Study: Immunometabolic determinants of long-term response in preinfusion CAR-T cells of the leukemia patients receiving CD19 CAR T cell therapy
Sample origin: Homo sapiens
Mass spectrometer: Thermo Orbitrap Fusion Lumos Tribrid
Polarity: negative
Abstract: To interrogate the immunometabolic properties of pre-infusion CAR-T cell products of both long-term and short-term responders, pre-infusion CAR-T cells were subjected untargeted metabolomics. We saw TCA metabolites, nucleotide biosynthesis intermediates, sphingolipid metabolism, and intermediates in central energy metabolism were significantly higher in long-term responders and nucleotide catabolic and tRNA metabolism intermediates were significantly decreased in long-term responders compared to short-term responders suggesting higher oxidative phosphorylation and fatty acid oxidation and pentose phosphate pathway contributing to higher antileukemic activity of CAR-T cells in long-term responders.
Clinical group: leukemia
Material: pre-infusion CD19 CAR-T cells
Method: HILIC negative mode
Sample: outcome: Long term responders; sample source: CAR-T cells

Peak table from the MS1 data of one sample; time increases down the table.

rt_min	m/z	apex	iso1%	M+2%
6.53	178.2919	6.4e4	-	-
6.53	728.8802	3.7e4	-	-
6.54	202.0549	8.8e4	-	-
6.54	630.9030	7.9e4	-	-
6.54	202.4736	7.9e4	-	-
6.54	202.0487	6.5e4	-	-
6.54	157.2612	5.4e4	-	-
6.54	632.9017	3.6e4	-	-
6.54	185.9808	2.7e4	-	-
6.55	202.0899	2.7e5	-	-
6.55	744.8541	1.8e5	18	54
6.55	134.9436	1.6e5	-	-
6.55	328.9004	1.1e5	-	-
6.55	338.9292	7.8e4	-	-
6.55	172.9857	6.2e4	-	-
6.55	426.8775	5.7e4	-	-
6.55	436.9464	5.3e4	-	-
6.55	436.9063	4.4e4	-	-
6.55	356.9413	4.3e4	-	-
6.55	202.0267	4.0e4	-	-
6.55	524.8543	3.9e4	-	-
6.55	428.8769	3.8e4	-	-
6.55	167.0360	3.6e4	-	-
6.55	622.8322	3.1e4	-	-
6.56	201.6860	5.9e4	-	-
6.56	143.9705	5.7e4	-	-
6.56	454.9188	5.7e4	-	-
6.56	552.8966	4.7e4	-	-
6.56	650.8744	4.0e4	-	-
6.56	156.7199	3.4e4	-	-
6.56	157.4910	3.3e4	-	-
6.56	350.9292	3.1e4	-	-
6.56	187.0016	3.0e4	-	-
6.56	156.4931	2.9e4	-	-
6.57	202.1024	8.7e4	-	-
6.57	202.0516	5.4e4	-	-
6.57	156.7228	3.0e4	-	-
6.57	435.9517	2.9e4	-	-
6.58	210.9625	9.8e4	-	-
6.58	202.8095	4.5e4	-	-
6.59	100.0040	1.4e5	-	-
6.59	72.9931	1.1e5	-	-
6.59	268.1302	7.0e4	-	-
6.59	124.0041	2.7e4	-	-
6.60	159.9653	1.2e5	-	-
6.60	99.0088	9.2e4	-	-
6.60	197.0935	5.8e4	-	-
6.60	323.0444	5.1e4	-	-
6.60	163.0612	3.8e4	-	-
6.60	222.0299	3.7e4	-	-
6.60	280.9974	3.4e4	-	-
6.60	155.0827	3.0e4	-	-
6.60	235.9737	2.7e4	-	-
6.60	154.9754	2.7e4	-	-
6.62	406.8680	3.7e4	-	-
6.62	466.8888	3.6e4	-	-
6.63	162.9400	1.2e5	-	-
6.63	197.9941	4.2e4	-	-
6.63	516.9515	2.7e4	-	-
6.64	368.9119	4.1e4	-	-
6.64	390.8942	3.4e4	-	-
6.65	270.9350	7.1e4	-	-
6.65	418.9744	3.8e4	-	-
6.66	116.0255	2.1e5	-	-
6.66	330.9014	5.5e4	-	-
6.66	132.8679	2.9e4	-	-
6.67	334.9386	5.0e4	-	-
6.68	278.0005	7.5e4	-	-
6.68	330.9558	2.8e4	-	-
6.69	256.9610	2.0e5	-	-
6.69	236.9529	5.5e4	-	-
6.69	113.9890	4.0e4	-	-
6.69	252.9786	3.9e4	-	-
6.69	236.9713	3.1e4	-	-
6.69	286.9508	3.0e4	-	-
6.69	316.9816	2.8e4	-	-
6.70	250.9816	1.1e5	-	-
6.70	234.9758	9.0e4	-	-
6.70	412.9052	3.1e4	-	-
6.70	202.4764	3.0e4	-	-
6.70	257.9606	2.9e4	-	-
6.71	217.0029	2.1e5	9	-
6.71	92.0254	1.1e5	-	-
6.71	352.9384	3.2e4	-	-
6.71	198.9912	3.0e4	-	-
6.71	232.9753	1.6e5	-	-
6.71	355.9781	2.7e4	-	-
6.71	434.8872	2.7e4	-	-
6.72	116.9286	2.8e5	-	-
6.72	194.9061	5.9e4	-	-
6.72	202.0467	4.0e4	-	-
6.72	115.0037	3.9e4	-	-
6.72	237.9502	2.7e4	-	-
6.73	235.9536	2.2e5	-	-
6.73	374.9200	3.9e4	-	-
6.73	123.9021	3.9e4	-	-
6.73	75.0103	3.5e4	-	-
6.74	123.0220	2.7e4	-	-
6.75	116.0353	2.2e5	5	-
6.75	117.9287	3.4e4	-	-
6.76	102.0197	1.7e5	-	-
6.76	103.0401	1.1e5	-	-
6.76	119.9470	6.5e4	-	-
6.76	96.9696	5.4e4	-	-
6.76	268.9013	2.9e4	-	-
6.76	314.9798	2.9e4	-	-
6.76	133.0520	2.8e4	-	-
6.77	116.9725	1.5e5	-	-
6.77	114.9363	4.5e4	-	-
6.77	201.0259	3.9e4	-	-
6.78	118.0299	5.1e4	-	-
6.78	78.9590	2.9e4	-	-
6.79	174.9546	1.2e5	-	-
6.79	194.9399	3.9e4	-	-
6.79	75.0106	3.7e4	-	-
6.79	171.0201	3.5e4	-	-
6.79	299.0062	3.2e4	-	-
6.79	178.9730	3.0e4	-	-
6.80	100.0041	1.9e5	-	-
6.80	165.0193	1.2e5	-	-
6.80	292.9459	1.0e5	-	-
6.80	298.0837	6.7e4	-	-
6.80	155.9470	3.8e4	-	-
6.80	233.9785	3.7e4	-	-
6.80	156.9443	3.4e4	-	-
6.80	182.0805	3.3e4	-	-
6.80	456.9232	2.8e4	-	-
6.80	311.9017	2.7e4	-	-
6.80	98.0248	1.9e5	-	-
6.80	285.9998	1.2e5	11	-
6.80	96.9763	1.0e5	-	-
6.80	320.9972	6.9e4	-	-
6.80	136.9912	4.1e4	-	-
6.81	158.9391	1.2e5	-	-
6.81	110.0248	6.8e4	-	-
6.81	403.0003	5.8e4	-	-
6.81	290.9688	5.6e4	-	-
6.81	201.0773	4.7e4	-	-
6.81	359.0511	4.3e4	-	-
6.81	181.0143	4.0e4	-	-
6.81	214.9683	4.0e4	-	-
6.81	112.0041	3.9e4	-	-
6.81	432.9537	3.4e4	-	-
6.81	386.1051	3.0e4	-	-
6.81	174.9622	2.7e4	-	-
6.81	282.1113	2.6e4	-	-
6.82	145.0507	2.4e5	-	-
6.82	187.0977	2.3e5	-	-
6.82	159.0663	1.5e5	-	-
6.82	127.0765	1.0e5	-	-
6.82	99.0088	8.9e4	-	-
6.82	222.0989	8.6e4	-	-
6.82	353.1025	8.0e4	21	-
6.82	370.1311	7.2e4	-	-
6.82	76.9700	5.4e4	-	-
6.82	175.0612	4.4e4	-	-
6.82	263.9398	4.2e4	-	-
6.82	469.0293	4.0e4	-	-
6.82	125.1190	3.6e4	-	-
6.82	209.0994	3.4e4	-	-
6.82	187.0613	3.0e4	-	-
6.82	293.0812	2.9e4	-	-
6.82	263.9498	2.9e4	-	-
6.83	87.0088	2.8e5	-	-
6.83	115.0401	2.5e5	-	-
6.83	91.0302	1.3e5	-	-
6.83	116.0717	8.9e4	-	-
6.83	218.0518	5.2e4	-	-
6.83	163.0611	4.9e4	-	-
6.83	215.0923	3.4e4	-	-
6.83	241.0928	3.4e4	-	-
6.83	220.1097	3.2e4	-	-
6.84	173.9575	1.9e5	-	-
6.84	129.0558	1.8e5	-	-
6.84	232.9789	1.7e5	-	-
6.84	173.0819	1.6e5	-	-
6.84	87.0452	1.5e5	-	-
6.84	180.0666	9.7e4	-	-
6.84	350.0834	5.1e4	-	-
6.84	133.0143	4.7e4	-	-
6.84	175.0248	4.2e4	-	-
6.84	452.1347	3.6e4	-	-
6.84	257.0280	3.5e4	-	-
6.84	271.2331	3.5e4	-	-
6.85	219.0453	2.5e5	9	-
6.85	123.1157	1.9e5	-	-
6.85	143.0360	8.7e4	-	-
6.85	262.0696	3.3e4	-	-
6.85	432.0865	2.8e4	-	-
6.86	244.0673	2.6e5	7	-
6.86	104.0100	1.5e5	-	-
6.86	368.1562	3.0e4	-	-
6.87	116.0353	2.2e5	-	-
6.87	271.0547	7.6e4	-	-
6.87	105.0162	5.9e4	-	-
6.87	295.0646	3.0e4	-	-
6.88	268.0801	2.8e5	12	-
6.88	313.9311	1.3e5	-	-
6.88	244.0357	5.0e4	-	-
6.88	293.8910	3.7e4	-	-
6.88	360.0427	3.6e4	-	-
6.88	250.0864	3.0e4	-	-
6.88	254.9610	2.9e5	-	-
6.88	317.0645	2.8e5	11	28
6.88	292.8915	2.2e5	-	-
6.88	314.9279	2.0e5	-	-
6.88	94.9806	1.8e5	-	-
6.88	256.9609	1.8e5	-	-
6.88	286.9120	1.8e5	-	-
6.88	210.9313	1.7e5	-	-
6.88	143.0714	1.4e5	-	-
6.88	310.9021	1.4e5	-	-
6.88	233.9242	1.2e5	-	-
6.88	344.0833	1.2e5	-	-
6.88	276.9428	1.0e5	-	-
6.88	288.9089	9.5e4	-	-
6.88	234.9216	8.8e4	-	-
6.88	297.9725	6.9e4	-	-
6.88	336.9642	6.5e4	-	-
6.88	333.0738	6.5e4	-	-
6.88	374.8944	5.4e4	-	-
6.88	396.9309	4.9e4	-	-
6.88	209.9339	4.7e4	-	-
6.88	254.9065	4.6e4	-	-
6.88	306.0864	4.5e4	-	-
6.88	338.9638	4.5e4	-	-
6.88	202.1214	4.3e4	-	-
6.88	315.9274	4.0e4	-	-
6.88	146.0459	3.5e4	-	-
6.88	311.9015	3.0e4	-	-
6.88	294.8883	2.9e4	-	-
6.88	271.1186	2.9e4	-	-
6.88	255.9608	2.8e4	-	-
6.88	396.8768	2.7e4	-	-
6.88	434.8614	2.7e4	-	-
6.88	208.0589	2.7e4	-	-
6.88	414.8876	2.6e4	-	-
6.89	79.9573	2.8e5	-	-
6.89	215.0325	2.7e5	-	-
6.89	115.0401	2.6e5	-	-
6.89	72.9931	2.2e5	-	-
6.89	101.0244	1.8e5	-	-
6.89	100.0041	1.8e5	-	-
6.89	271.0039	1.5e5	-	-
6.89	221.0527	1.3e5	-	-
6.89	114.0561	1.1e5	-	-
6.89	217.0294	9.4e4	-	-
6.89	336.9097	7.7e4	-	-
6.89	242.0516	7.6e4	-	-
6.89	370.8687	7.5e4	-	-
6.89	181.9662	7.5e4	-	-
6.89	334.9383	6.0e4	-	-
6.89	278.9974	4.4e4	-	-
6.89	115.0513	3.9e4	-	-
6.89	222.0050	3.8e4	-	-
6.89	358.8918	3.8e4	-	-
6.89	125.0067	3.7e4	-	-
6.89	133.0520	3.6e4	-	-
6.89	248.0717	3.1e4	-	-
6.89	176.9294	2.9e4	-	-
6.89	201.1137	2.7e4	-	-
6.90	208.9844	2.4e5	-	-
6.90	91.0302	1.5e5	-	-
6.90	358.9461	1.1e5	-	-
6.90	418.9132	5.2e4	-	-
6.90	500.9153	3.5e4	-	-
6.90	440.8944	2.9e4	-	-
6.90	171.0414	2.6e4	-	-
6.91	370.0160	1.3e5	-	-
6.91	288.0134	1.2e5	-	-
6.91	440.9495	7.9e4	-	-
6.91	185.0764	4.5e4	-	-
6.91	120.0166	3.8e4	-	-
6.91	118.0412	3.5e4	-	-
6.92	179.0560	1.6e5	-	-
6.92	113.0245	1.1e5	-	-
6.92	341.1088	1.0e5	-	-
6.92	105.0193	4.4e4	-	-
6.93	119.0252	6.5e4	-	-
6.95	202.1248	2.7e5	-	-
6.95	157.0118	2.4e5	-	-
6.96	364.9786	2.8e5	-	-
6.96	124.0016	2.8e5	-	-
6.96	198.9756	2.2e5	-	-
6.96	82.0033	2.0e5	-	-
6.97	282.9754	2.8e5	-	-
6.97	70.3387	2.1e5	-	-
6.97	144.0245	1.9e5	-	-
6.97	171.0274	1.6e5	-	-
6.97	70.3377	1.5e5	-	-
6.97	446.9822	1.4e5	-	-
6.98	608.9919	2.5e5	-	-
6.98	690.9960	2.1e5	-	-
6.98	73.6546	1.8e5	-	-
6.98	96.7583	1.8e5	-	-
6.98	452.0203	1.6e5	-	-
6.98	117.2595	1.4e5	-	-
6.98	117.2576	1.4e5	-	-
6.98	528.9860	9.4e4	-	-
6.99	79.4493	1.7e5	-	-
6.99	96.7565	1.7e5	-	-
6.99	797.5463	1.6e5	-	-
7.00	756.0422	2.6e5	-	-
7.00	76.2557	2.1e5	-	-
7.00	76.2570	2.1e5	-	-
7.01	133.0021	2.5e5	-	-
7.01	79.4510	2.0e5	-	-
7.01	170.0068	1.9e5	-	-
7.03	141.4427	1.4e5	-	-
7.04	140.5931	1.8e5	-	-
7.04	140.7883	1.5e5	-	-
7.07	303.0074	1.9e5	-	-
7.07	119.0251	5.5e4	-	-
7.08	221.0041	2.7e5	-	-
7.08	95.0251	1.2e5	-	-
7.09	125.1252	4.0e4	-	-
7.10	165.0750	9.1e4	-	-
7.10	303.0696	6.0e4	-	-
7.10	128.0353	3.2e5	-	-
7.10	221.0664	4.3e4	-	-
7.10	629.9880	4.0e4	-	-
7.10	523.0012	2.8e4	-	-
7.11	210.0382	1.2e5	-	-
7.11	390.0009	5.9e4	-	-
7.11	137.0275	4.0e4	-	-
7.11	403.0004	2.7e4	-	-
7.12	94.9806	1.7e5	-	-
7.12	202.4715	1.3e5	-	-
7.12	303.0337	9.3e4	-	-
7.12	201.0211	8.5e4	-	-
7.12	223.0264	8.0e4	-	-
7.12	120.0166	7.8e4	-	-
7.12	197.0934	4.4e4	-	-
7.12	186.0776	3.8e4	-	-
7.12	472.0041	3.5e4	-	-
7.13	202.0538	2.1e5	-	-
7.13	341.1088	4.6e4	-	-
7.13	369.9975	2.7e4	-	-
7.13	140.0343	2.7e4	-	-
7.14	248.9731	2.6e5	-	-
7.14	116.9724	2.3e5	-	-
7.14	323.0444	1.4e5	-	-
7.14	222.0299	1.1e5	-	-
7.14	201.3524	1.1e5	-	-
7.14	280.9972	7.9e4	-	-
7.14	203.0470	6.7e4	-	-
7.14	131.0350	6.3e4	-	-
7.14	180.0374	3.4e4	-	-
7.15	225.0293	2.8e5	-	-
7.15	307.0320	1.8e5	-	-
7.15	199.0231	9.3e4	-	-
7.15	239.0705	7.9e4	-	-
7.15	77.0546	7.6e4	-	-
7.15	467.0141	5.8e4	-	-
7.15	154.9961	4.7e4	-	-
7.15	549.0174	3.7e4	-	-
7.15	79.9567	3.7e4	-	-
7.15	126.9050	3.1e4	-	-
7.16	101.0244	1.2e5	13	-
7.16	604.9564	4.2e4	-	-
7.17	120.0203	4.9e4	-	-
7.18	88.0040	2.1e5	-	-
7.18	566.1071	4.4e4	-	-
7.18	305.0787	3.6e4	-	-
7.18	686.9602	3.1e4	-	-
7.19	94.9806	2.0e5	-	-
7.19	72.9930	1.5e5	-	-
7.19	202.0440	9.3e4	-	-
7.19	373.0663	4.8e4	-	-
7.19	307.0275	3.8e4	-	-
7.19	648.1119	3.2e4	-	-
7.20	115.0400	2.0e5	-	-
7.20	202.0391	1.2e5	-	-
7.20	202.1115	9.0e4	-	-
7.20	201.6818	7.2e4	-	-
7.20	202.0255	4.3e4	-	-
7.20	321.0997	3.0e4	-	-
7.21	729.1109	7.3e4	26	-
7.21	419.0623	7.2e4	-	-
7.21	150.0673	5.5e4	-	-
7.21	88.0670	4.1e4	-	-
7.21	583.0687	3.8e4	-	-
7.22	111.0200	2.5e5	-	-
7.22	565.1039	2.4e5	-	-
7.22	255.0556	2.3e5	-	-
7.22	202.0582	2.1e5	-	-
7.22	647.1079	1.5e5	-	-
7.22	337.0590	1.3e5	-	-
7.22	266.0815	6.4e4	-	-
7.22	106.0775	5.7e4	-	-
7.22	501.0649	5.6e4	-	-
7.22	433.1334	2.8e4	-	-
7.24	321.0901	1.1e5	-	-
7.24	129.0194	9.1e4	-	-
7.24	202.1314	2.8e4	-	-
7.25	112.9992	2.7e5	-	-
7.25	115.0401	2.0e5	-	-
7.25	91.0301	1.5e5	-	-
7.25	100.0040	1.3e5	-	-
7.25	89.8136	4.3e4	-	-
